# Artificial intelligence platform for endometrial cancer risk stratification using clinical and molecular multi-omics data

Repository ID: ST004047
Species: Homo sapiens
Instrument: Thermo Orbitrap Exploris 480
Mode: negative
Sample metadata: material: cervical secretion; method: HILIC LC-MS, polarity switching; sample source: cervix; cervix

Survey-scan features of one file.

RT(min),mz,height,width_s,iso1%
0.95,273.034,6.0e6,4,15
0.95,613.409,3.2e6,4,30
0.95,541.351,2.7e6,4,26
0.95,183.030,2.6e6,11,8
0.96,179.997,3.6e6,14,-
0.96,657.435,2.9e6,4,34
0.97,149.061,5.2e6,4,10
0.97,207.008,4.4e6,13,6
1.01,115.077,7.0e6,4,-
1.03,112.999,6.8e6,8,-
1.07,115.077,8.8e6,9,-
1.07,80.965,2.4e6,3,-
1.07,129.019,2.3e6,6,-
1.08,121.030,3.4e6,5,-
1.09,422.328,3.3e6,9,27
1.11,112.023,2.3e6,3,-
1.13,163.018,4.6e7,11,-
1.13,136.007,4.1e7,6,4
1.13,80.965,4.7e6,10,-
1.16,164.022,2.3e6,11,-
1.16,165.014,2.2e6,10,-
1.17,94.981,4.4e6,3,-
1.18,116.929,2.9e7,58,-
1.18,101.024,3.4e6,11,6
1.18,117.929,3.3e6,33,9
1.19,300.040,1.3e7,14,9
1.19,79.957,6.5e6,28,-
1.20,111.020,7.1e7,13,5
1.20,115.077,8.5e6,6,8
1.20,196.011,4.4e6,41,7
1.20,245.029,4.3e6,10,10
1.26,248.080,1.0e7,25,-
1.27,273.034,3.9e6,17,16
1.31,248.582,3.0e6,26,-
1.41,100.934,3.4e6,38,-
1.42,89.024,1.1e7,32,-
1.42,171.103,5.8e6,18,-
1.42,241.072,2.4e6,27,-
1.44,170.997,8.1e6,9,5
1.46,183.030,9.0e6,9,9
1.46,99.009,2.4e6,5,-
1.47,121.030,4.3e7,18,8
1.47,122.976,2.9e7,67,2
1.47,165.056,1.9e7,15,10
1.47,89.024,1.3e7,3,-
1.47,100.934,4.3e6,6,-
1.47,132.049,3.8e6,24,13
1.47,75.009,2.7e6,18,-
1.48,748.528,4.1e6,12,45
1.48,125.929,2.6e6,17,-
1.48,115.921,2.4e6,16,-
1.48,309.171,2.3e6,22,19
1.49,746.513,4.5e6,11,50
1.49,750.544,4.3e6,14,49
1.50,89.024,1.3e7,8,4
1.50,101.061,6.0e6,11,7
1.50,147.045,2.9e6,15,-
1.50,335.223,2.5e6,31,25
1.51,237.077,5.8e6,49,13
1.53,141.017,5.5e6,22,-
1.54,722.513,6.9e6,12,-
1.57,100.934,3.4e6,6,-
1.58,94.981,2.4e7,11,1
1.58,723.517,3.0e6,12,-
1.59,87.009,2.4e7,3,-
1.59,137.987,5.1e6,28,-
1.59,111.020,5.0e6,7,-
1.61,131.071,1.6e7,38,6
1.61,117.929,2.2e6,41,-
1.63,87.009,4.6e7,3,-
1.63,89.024,8.9e6,5,-
1.64,422.328,2.9e6,5,31
1.65,840.576,2.7e6,16,53
1.67,87.009,5.8e7,13,4
1.80,73.030,3.1e6,61,-
1.80,100.934,3.0e6,4,-
1.85,844.608,3.0e6,16,51
1.86,100.934,2.9e6,4,-
1.86,125.929,2.5e6,13,-
1.87,87.009,4.8e7,13,-
1.87,842.591,2.9e6,16,54
1.95,141.017,6.9e6,13,-
1.95,87.045,2.4e6,7,-
1.99,121.030,3.3e6,8,-
2.00,242.176,2.9e7,9,15
2.00,224.024,4.4e6,21,-
2.00,100.934,2.6e6,5,-
2.02,264.158,3.2e6,9,16
2.04,141.017,7.8e6,5,-
2.07,818.591,4.4e6,18,44
2.07,817.579,3.2e6,15,-
2.07,744.555,2.8e6,18,-
2.10,89.024,8.5e6,4,-
2.11,816.576,7.2e6,15,-
2.11,742.539,4.2e6,16,43
2.13,141.017,9.5e6,5,-
2.16,422.328,6.0e6,11,27
2.17,141.017,9.9e6,3,5
2.17,89.024,7.7e6,7,-
2.19,100.934,2.2e6,15,-
